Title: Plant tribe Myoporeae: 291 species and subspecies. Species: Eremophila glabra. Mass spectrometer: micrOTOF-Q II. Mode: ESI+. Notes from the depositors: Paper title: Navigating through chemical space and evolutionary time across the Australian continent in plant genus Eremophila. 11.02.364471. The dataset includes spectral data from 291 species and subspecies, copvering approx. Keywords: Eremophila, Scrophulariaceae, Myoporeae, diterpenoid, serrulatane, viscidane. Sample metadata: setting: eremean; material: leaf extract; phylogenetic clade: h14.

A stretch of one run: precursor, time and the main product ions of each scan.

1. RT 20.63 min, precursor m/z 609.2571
<mz_values>531.2372 550.2565 559.2361 591.2619 592.2668 593.2693</mz_values>
<intensity_values>1315 516 1172 10000 3413 739</intensity_values>

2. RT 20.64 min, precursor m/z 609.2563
<mz_values>531.2368 532.2465 550.2753 559.2390 591.2623 592.2645 593.2571</mz_values>
<intensity_values>1368 572 526 939 10000 3906 752</intensity_values>

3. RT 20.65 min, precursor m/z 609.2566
<mz_values>531.2424 532.2395 559.2354 591.2610 592.2631 593.2597</mz_values>
<intensity_values>1334 549 1092 10000 3921 611</intensity_values>

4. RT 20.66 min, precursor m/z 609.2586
<mz_values>531.2355 559.2311 577.2416 591.2610 592.2612 593.2711</mz_values>
<intensity_values>1175 997 493 10000 3705 696</intensity_values>

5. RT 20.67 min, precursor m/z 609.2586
<mz_values>531.2356 532.2385 559.2342 591.2592 592.2643 593.2659</mz_values>
<intensity_values>1009 645 1158 10000 3949 835</intensity_values>

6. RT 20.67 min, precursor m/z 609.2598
<mz_values>531.2365 559.2345 591.2615 592.2648 593.2623</mz_values>
<intensity_values>1518 999 10000 4269 680</intensity_values>

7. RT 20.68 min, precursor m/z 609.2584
<mz_values>531.2433 532.2450 550.2525 559.2266 591.2603 592.2651 593.2706</mz_values>
<intensity_values>1251 497 594 1312 10000 3612 605</intensity_values>

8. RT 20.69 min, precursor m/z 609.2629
<mz_values>531.2416 559.2334 591.2592 592.2654 593.2641 609.2718</mz_values>
<intensity_values>124 84 1105 373 72 10000</intensity_values>

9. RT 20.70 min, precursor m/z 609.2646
<mz_values>531.2413 550.2478 559.2339 591.2617 592.2636 609.2713</mz_values>
<intensity_values>151 52 91 1127 374 10000</intensity_values>

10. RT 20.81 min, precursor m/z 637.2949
<mz_values>393.0843 525.1716 581.2439 582.2494 618.5438 637.3020</mz_values>
<intensity_values>541 767 6885 2583 403 10000</intensity_values>

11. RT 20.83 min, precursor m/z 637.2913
<mz_values>263.1952 393.0865 525.1751 581.2498 581.5359 582.2476 582.3260 583.2404</mz_values>
<intensity_values>580 898 1000 10000 591 3638 2683 1125</intensity_values>

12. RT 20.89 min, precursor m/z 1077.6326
<mz_values>137.1313 243.1336 299.2018 299.3069 300.2054 419.2078 539.3533 571.5728 579.3815 580.3957 597.3989 598.3996 599.4084 648.9717</mz_values>
<intensity_values>1864 816 10000 464 1776 560 584 472 1855 600 8257 4392 640 560</intensity_values>

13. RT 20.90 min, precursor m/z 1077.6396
<mz_values>137.1344 243.1373 271.2019 281.1913 299.1995 300.2034 404.2283 579.3816 580.3911 597.3967 597.6961 598.3969 599.3881 701.4061</mz_values>
<intensity_values>1982 1326 295 544 10000 1858 300 2096 861 9692 368 3037 901 363</intensity_values>

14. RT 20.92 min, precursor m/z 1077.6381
<mz_values>81.0708 137.1327 187.0773 243.1426 281.1904 299.2016 300.2057 539.3101 541.3809 579.3818 580.3944 597.3919 598.4033 599.3958</mz_values>
<intensity_values>345 2551 289 803 559 10000 1733 394 375 2097 833 7837 4495 641</intensity_values>

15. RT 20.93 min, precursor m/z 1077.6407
<mz_values>81.0690 137.1327 229.1449 243.1425 281.1892 299.2002 300.2069 579.3829 579.4680 580.3962 597.3920 597.6335 598.3931 599.3872</mz_values>
<intensity_values>450 2032 387 1016 458 10000 1738 3037 530 992 9512 542 4070 773</intensity_values>

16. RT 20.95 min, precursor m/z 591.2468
<mz_values>589.2439</mz_values>
<intensity_values>10000</intensity_values>

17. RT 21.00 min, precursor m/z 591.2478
<mz_values>590.2362 590.7173 591.2625</mz_values>
<intensity_values>296 178 10000</intensity_values>

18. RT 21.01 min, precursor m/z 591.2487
<mz_values>531.2761 588.6469 589.2340</mz_values>
<intensity_values>8193 8745 10000</intensity_values>

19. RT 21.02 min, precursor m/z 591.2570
<mz_values>590.2348 591.2592 591.4759</mz_values>
<intensity_values>244 10000 229</intensity_values>

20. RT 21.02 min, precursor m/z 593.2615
<mz_values>531.2022 532.2729 533.2726 534.3711 591.2638</mz_values>
<intensity_values>507 401 401 433 10000</intensity_values>

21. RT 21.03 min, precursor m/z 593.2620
<mz_values>533.2531 534.2566 591.2616 591.4900</mz_values>
<intensity_values>645 629 10000 482</intensity_values>

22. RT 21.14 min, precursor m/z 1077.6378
<mz_values>137.1325 243.1336 297.1808 299.2013 300.2036 541.3343 542.3295 579.4052 580.3727 597.3917 598.3956 598.4955 599.4009 1030.6418</mz_values>
<intensity_values>3130 532 1115 8916 2996 654 562 951 593 10000 3640 920 562 654</intensity_values>

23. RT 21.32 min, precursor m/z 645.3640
<mz_values>109.1035 110.1025 207.1034 287.1885 299.2017 315.1990 316.1988 317.2104 318.2114 319.2067</mz_values>
<intensity_values>1410 516 2644 479 663 2949 2479 10000 1383 489</intensity_values>

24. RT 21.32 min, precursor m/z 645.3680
<mz_values>109.1016 183.0784 207.1051 208.1051 231.0966 299.1965 315.1991 316.2041 317.2130 318.2187 319.2071 575.5812</mz_values>
<intensity_values>2043 560 2397 494 532 923 5151 2462 10000 1698 671 513</intensity_values>

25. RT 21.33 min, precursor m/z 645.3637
<mz_values>109.1036 207.1029 217.0792 246.1822 287.1994 315.1955 316.2028 317.2118 318.2262 479.8544 519.4280</mz_values>
<intensity_values>2118 2476 456 410 493 4487 2301 10000 1663 403 372</intensity_values>

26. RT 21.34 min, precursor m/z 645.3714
<mz_values>109.1015 190.2224 207.1053 231.1018 299.2079 311.1620 312.2138 315.1945 316.2031 317.2124 318.2152 510.4031 627.3838</mz_values>
<intensity_values>1498 401 1720 495 502 380 401 3669 2810 10000 2194 423 416</intensity_values>

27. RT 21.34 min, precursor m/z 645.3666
<mz_values>109.1018 207.1010 299.2134 315.1954 316.2040 317.2104 318.2181 319.2083 327.2047 329.1732 341.3455 369.2070 645.3722</mz_values>
<intensity_values>1792 2467 511 3289 2296 10000 2200 467 459 474 437 415 667</intensity_values>

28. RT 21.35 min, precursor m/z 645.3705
<mz_values>109.1031 207.0999 208.1054 269.1857 315.1936 316.0808 316.2087 317.2126 318.2189 329.1744 627.4176 645.3762</mz_values>
<intensity_values>2294 3542 569 414 4290 414 2644 10000 2098 585 437 648</intensity_values>

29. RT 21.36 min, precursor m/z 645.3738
<mz_values>109.1023 110.1014 173.1304 207.1040 215.1696 232.1161 270.9654 289.1925 315.1978 316.2037 317.2084 318.2213 645.3830</mz_values>
<intensity_values>2014 647 434 2412 426 412 610 412 3926 1948 10000 2927 691</intensity_values>

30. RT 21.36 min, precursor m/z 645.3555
<mz_values>109.1011 191.0587 207.1003 287.2057 299.2019 299.2521 315.1944 316.2029 317.2107 318.2132 356.2229</mz_values>
<intensity_values>2720 429 2778 497 703 506 6621 2839 10000 2590 420</intensity_values>

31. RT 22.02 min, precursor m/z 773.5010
<mz_values>107.0859 162.1390 244.2083 259.2058 261.2144 333.2451 335.2588 336.2628 337.3055 349.2537 609.4822 611.4684 612.4678 613.4644</mz_values>
<intensity_values>582 551 504 2227 873 803 2542 865 504 543 504 10000 3154 590</intensity_values>

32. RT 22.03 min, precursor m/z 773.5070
<mz_values>161.1328 259.2052 260.2062 261.2252 333.2363 334.2479 335.2592 398.2409 541.3937 611.4713 611.5849 612.4611 613.4822 773.5114</mz_values>
<intensity_values>572 1672 1265 580 2209 520 2686 589 659 10000 1803 4307 1317 2590</intensity_values>

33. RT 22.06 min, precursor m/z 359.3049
<mz_values>67.0546 69.0702 71.0860 81.0695 83.0867 85.1008 95.0864 97.0997 109.1011 111.1192 123.1161 137.1323 267.2687 341.3089</mz_values>
<intensity_values>1554 1572 10000 4717 3687 7529 6606 2825 3013 2180 1790 1115 1807 1042</intensity_values>

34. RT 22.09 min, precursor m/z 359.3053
<mz_values>67.0539 69.0688 71.0853 81.0711 83.0879 85.1022 95.0865 97.1018 109.1034 111.1169 123.1159 137.1345 267.2646 341.3048</mz_values>
<intensity_values>3206 1938 10000 3950 2512 7402 8711 3782 3345 1406 1533 1481 3472 2056</intensity_values>

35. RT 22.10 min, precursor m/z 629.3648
<mz_values>81.0661 109.1032 206.0956 207.1035 229.0798 231.1050 287.2007 313.1928 315.1966 316.1953 317.2130 318.2093 543.2244</mz_values>
<intensity_values>646 4617 728 7808 748 1141 697 515 10000 3545 3364 646 535</intensity_values>

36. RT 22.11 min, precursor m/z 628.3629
<mz_values>76.9832 109.1029 207.1027 208.1025 229.1213 287.1962 299.1697 315.1950 316.2031 317.2143</mz_values>
<intensity_values>466 3931 4631 707 544 591 451 10000 3528 3069</intensity_values>

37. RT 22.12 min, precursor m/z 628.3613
<mz_values>109.1026 110.1036 175.0765 207.1017 208.1011 225.1358 228.1125 229.0804 231.1051 314.1862 315.1962 316.2001 317.2072 318.2286</mz_values>
<intensity_values>3240 492 620 3335 1007 459 459 516 419 854 10000 4070 4487 620</intensity_values>

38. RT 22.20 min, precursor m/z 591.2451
<mz_values>95.0855 147.1131 259.2137 260.2122 313.2759 314.2820 333.2415 333.3651 496.6750 559.2376</mz_values>
<intensity_values>3147 4270 6689 2810 10000 5395 3260 4045 3315 3765</intensity_values>

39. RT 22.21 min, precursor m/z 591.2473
<mz_values>189.1471 231.2011 241.1900 259.2062 260.2219 313.2687 333.2445 559.2860</mz_values>
<intensity_values>4147 6260 6019 10000 4390 8780 4147 4229</intensity_values>

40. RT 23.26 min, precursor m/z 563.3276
<mz_values>183.2231 323.2010 427.2172 428.2180</mz_values>
<intensity_values>2511 2047 10000 2741</intensity_values>

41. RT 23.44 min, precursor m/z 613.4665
<mz_values>95.0837 123.1244 133.0994 213.1606 241.1899 259.2054 261.2348 333.2459 335.2561 337.2703 521.4769 595.4656 596.4846 596.5533</mz_values>
<intensity_values>7789 4071 4430 4857 4501 7931 6570 8285 7572 9356 4214 10000 5071 4143</intensity_values>

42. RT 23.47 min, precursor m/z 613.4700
<mz_values>67.0544 95.0859 109.0991 133.0998 135.1159 147.1207 259.2077 261.2212 279.2431 333.2415 335.2622 337.2713 595.4786 596.4713</mz_values>
<intensity_values>2296 2175 3021 2235 2296 2296 2417 2356 2628 5982 10000 2839 4622 2417</intensity_values>

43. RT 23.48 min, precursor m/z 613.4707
<mz_values>95.0868 107.0848 109.0993 259.2066 261.2188 309.2496 321.2341 323.2514 333.2421 335.2583 336.2660 337.2740 595.4668 596.4758</mz_values>
<intensity_values>4215 2478 4615 2422 5552 2194 2933 2136 4443 10000 3532 5099 4443 3619</intensity_values>

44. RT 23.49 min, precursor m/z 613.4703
<mz_values>81.0705 119.0848 135.1181 241.1902 259.2125 261.2160 333.2455 335.2549 336.2617 337.2707 489.3531 539.4481 595.4718 596.4741</mz_values>
<intensity_values>2843 2808 4070 2808 4493 5265 3053 10000 3159 7722 3194 3825 5053 6318</intensity_values>

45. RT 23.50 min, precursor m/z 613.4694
<mz_values>109.0993 133.1051 149.1320 163.1538 217.1971 259.2192 261.2157 280.2889 333.2401 333.2863 335.2569 337.2664 595.4856 595.5622</mz_values>
<intensity_values>3072 2283 2691 2990 1930 2990 3833 2066 4321 1821 10000 4350 4159 1903</intensity_values>

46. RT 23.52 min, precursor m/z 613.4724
<mz_values>81.0686 107.0947 147.1147 161.1336 261.2222 333.2460 335.2559 336.2563 337.2781 349.2660 543.4122 595.4749 595.5497 596.4885</mz_values>
<intensity_values>3919 2074 3039 2585 3694 3864 10000 2698 3295 2387 2017 3578 2442 3323</intensity_values>

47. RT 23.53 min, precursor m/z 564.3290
<mz_values>126.9987 427.2132 427.3740 428.2134 428.3281 564.3359</mz_values>
<intensity_values>1036 3908 714 1722 854 10000</intensity_values>

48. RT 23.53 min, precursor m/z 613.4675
<mz_values>95.0880 159.1166 243.2068 245.2134 259.2107 261.2226 313.2907 333.2392 333.2786 335.2568 337.2819 489.3531 503.3688 595.4721</mz_values>
<intensity_values>2903 2420 1802 1586 2150 2662 1962 2553 1802 10000 3253 1962 1586 4061</intensity_values>

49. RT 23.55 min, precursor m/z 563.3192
<mz_values>201.1974 375.3406 427.2142 428.2146</mz_values>
<intensity_values>1773 1419 10000 1370</intensity_values>

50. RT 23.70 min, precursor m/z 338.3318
<mz_values>69.0699 71.0866 81.0706 83.0851 85.1013 95.0853 97.0647 97.1036 100.0747 109.1022 111.1175 114.0907 135.1171 149.1335</mz_values>
<intensity_values>8267 4604 4075 10000 2915 5947 4031 6958 3730 2571 3513 4202 3904 3455</intensity_values>

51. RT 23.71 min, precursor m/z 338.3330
<mz_values>69.0699 71.0860 81.0699 83.0851 86.0611 95.0847 97.0647 97.1020 107.0864 111.0797 111.1161 114.0923 121.1008 135.1167</mz_values>
<intensity_values>6089 3821 3560 10000 2239 3821 2194 7856 2306 3367 3865 3088 2954 1956</intensity_values>

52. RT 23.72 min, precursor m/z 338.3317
<mz_values>69.0703 71.0849 81.0700 83.0860 85.1008 95.0854 97.0651 97.1008 100.0769 107.0864 111.0808 111.1172 114.0929 135.1174</mz_values>
<intensity_values>9507 5283 5649 9819 3516 6621 3628 10000 4731 3469 4419 4126 4680 4434</intensity_values>

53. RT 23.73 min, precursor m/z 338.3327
<mz_values>69.0699 71.0860 81.0696 83.0855 85.1008 86.0604 95.0861 97.1022 100.0765 109.1003 111.0818 111.1166 114.0919 135.1157</mz_values>
<intensity_values>6328 2954 3845 10000 2009 2091 3550 5869 2168 3276 2178 3745 2844 2922</intensity_values>

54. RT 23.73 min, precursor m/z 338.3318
<mz_values>69.0697 71.0856 81.0694 83.0859 85.1029 95.0858 97.1022 100.0765 109.1024 111.1169 114.0917 121.1013 128.1067 149.1331</mz_values>
<intensity_values>8447 5024 3945 10000 3389 4573 9106 3716 2896 3320 4470 2766 3201 2983</intensity_values>

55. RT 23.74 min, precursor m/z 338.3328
<mz_values>69.0696 71.0853 81.0701 83.0864 85.1009 95.0868 97.0652 97.1023 100.0756 109.1001 111.1180 114.0916 121.1040 135.1195</mz_values>
<intensity_values>6973 4182 4065 9038 2913 4353 2983 10000 3486 2800 3936 4084 2629 2288</intensity_values>

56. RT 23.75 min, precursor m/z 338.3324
<mz_values>69.0696 71.0857 81.0696 83.0857 95.0857 97.0648 97.1021 100.0771 109.1015 111.0810 111.1180 114.0923 121.1007 135.1169</mz_values>
<intensity_values>5903 4792 4541 10000 3621 3442 7349 4138 2876 2593 4663 4006 3091 3594</intensity_values>

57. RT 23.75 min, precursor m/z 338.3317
<mz_values>69.0701 71.0859 81.0695 83.0858 85.1025 95.0868 97.0646 97.1018 100.0772 109.1021 111.0803 114.0903 121.1020 128.1069</mz_values>
<intensity_values>8682 5220 3621 10000 3384 4004 2739 8066 4080 3013 3025 4614 2612 3228</intensity_values>

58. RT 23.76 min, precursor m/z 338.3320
<mz_values>69.0703 71.0848 81.0702 83.0851 85.1020 95.0862 97.1017 100.0766 111.1174 114.0935 121.1017 125.0948 135.1157 139.1129</mz_values>
<intensity_values>7686 5635 4719 10000 3164 4998 7690 5059 4561 4678 3525 2854 3372 3000</intensity_values>

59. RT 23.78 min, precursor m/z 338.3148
<mz_values>69.0700 71.0853 81.0706 83.0853 95.0854 97.0630 97.1019 100.0749 107.0860 109.1028 111.1157 114.0927 121.1009 135.1158</mz_values>
<intensity_values>8403 4458 3938 9326 3926 2927 10000 3708 2886 2961 3926 4285 3157 3081</intensity_values>

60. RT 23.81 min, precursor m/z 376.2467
<mz_values>275.1729 292.1955 293.1949 294.1896 302.1883 302.2396</mz_values>
<intensity_values>3180 7044 3409 2272 10000 3318</intensity_values>

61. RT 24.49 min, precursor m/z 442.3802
<mz_values>67.0538 71.0849 81.0710 85.0641 85.0995 91.0569 95.0859 107.0816 109.1017 133.1009 151.1127 169.1203 187.1347 239.2361</mz_values>
<intensity_values>1606 1021 1268 1178 1681 1169 1697 1046 3691 7275 10000 3994 2727 3262</intensity_values>

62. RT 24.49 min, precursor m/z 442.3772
<mz_values>71.0848 81.0683 83.0885 91.0530 95.0871 107.0851 109.1015 123.1175 133.1023 134.1021 151.1115 169.1249 187.1316 239.2402</mz_values>
<intensity_values>2291 2267 1608 1360 2020 1954 3948 1987 9907 1517 10000 4624 4592 3694</intensity_values>

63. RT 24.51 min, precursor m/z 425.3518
<mz_values>71.0855 81.0691 83.0864 85.0649 85.1026 95.0858 105.0728 109.1019 123.1159 133.1026 151.1120 169.1229 187.1313 239.2402</mz_values>
<intensity_values>3137 4192 2554 2051 1775 3225 1420 5552 2554 8135 10000 3423 2800 1381</intensity_values>

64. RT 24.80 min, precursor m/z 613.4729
<mz_values>69.0690 111.1217 119.0876 121.0982 149.1331 163.1486 202.0898 228.1013 259.2026 312.1914 313.1968 335.2588 337.2763 595.4893</mz_values>
<intensity_values>2581 1030 963 1203 1123 1003 3528 1938 2032 10000 1350 1885 1697 963</intensity_values>

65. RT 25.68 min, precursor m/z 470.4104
<mz_values>67.0536 71.0848 81.0678 83.0923 85.0647 97.1025 109.1021 123.1147 133.1030 151.1118 169.1225 187.1318 267.2695 268.2733</mz_values>
<intensity_values>981 1014 1249 1171 1137 1605 3423 1694 6030 10000 5586 3623 3757 981</intensity_values>

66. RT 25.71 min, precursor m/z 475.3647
<mz_values>101.0712 101.1190</mz_values>
<intensity_values>10000 3157</intensity_values>

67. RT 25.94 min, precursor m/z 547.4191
<mz_values>547.4354</mz_values>
<intensity_values>10000</intensity_values>

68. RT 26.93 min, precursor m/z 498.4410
<mz_values>81.0703 95.0846 105.0694 109.1015 133.1017 134.1111 137.1314 151.1125 152.1154 169.1274 187.1340 188.1330 295.2968 481.4215</mz_values>
<intensity_values>1267 2010 1047 2429 5132 1288 974 10000 953 2869 5151 911 4219 1320</intensity_values>
